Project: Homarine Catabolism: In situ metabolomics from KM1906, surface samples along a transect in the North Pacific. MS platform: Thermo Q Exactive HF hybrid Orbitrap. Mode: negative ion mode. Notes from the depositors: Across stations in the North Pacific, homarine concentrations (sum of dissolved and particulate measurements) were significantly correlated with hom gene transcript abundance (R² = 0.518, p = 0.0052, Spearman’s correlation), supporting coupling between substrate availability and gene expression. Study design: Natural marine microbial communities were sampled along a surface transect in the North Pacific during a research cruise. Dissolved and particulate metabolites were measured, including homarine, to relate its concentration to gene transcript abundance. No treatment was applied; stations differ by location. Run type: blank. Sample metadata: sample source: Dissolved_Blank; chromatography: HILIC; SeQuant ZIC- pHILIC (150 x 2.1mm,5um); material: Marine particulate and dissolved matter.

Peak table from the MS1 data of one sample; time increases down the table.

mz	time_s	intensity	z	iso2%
211.912	504	2.6e5	-	-
192.030	504	8.2e4	-	-
117.018	504	7.2e4	-	-
94.931	504	7.0e4	-	-
172.007	504	3.7e4	-	-
212.240	505	1.3e5	-	-
249.970	505	6.3e4	-	-
61.970	505	6.2e4	-	-
88.003	505	6.1e4	-	-
161.045	506	5.4e4	-	-
61.115	507	2.0e5	-	-
144.975	508	9.3e4	-	-
473.283	508	6.6e4	-	-
135.035	509	6.0e4	-	-
82.029	510	1.9e5	-	-
131.035	510	1.3e5	-	-
111.055	510	1.2e5	-	-
150.066	510	1.2e5	-	-
114.019	510	1.1e5	-	-
175.062	510	1.0e5	-	-
122.035	510	9.4e4	-	-
173.082	510	9.3e4	-	-
227.049	510	8.6e4	-	-
358.881	510	7.0e4	-	-
169.098	510	6.8e4	-	-
63.961	510	6.0e4	-	-
138.019	511	3.0e5	-	-
195.939	511	1.0e5	-	-
109.941	511	5.1e4	-	-
366.035	512	6.8e4	-	-
120.056	513	2.3e5	-	-
110.035	513	1.3e5	-	-
186.078	513	1.2e5	-	-
97.040	513	6.2e4	-	-
170.996	514	1.0e5	-	-
152.035	514	7.1e4	-	-
61.037	514	7.0e4	-	-
123.979	514	5.8e4	-	-
157.988	514	5.7e4	-	-
187.061	514	5.2e4	-	-
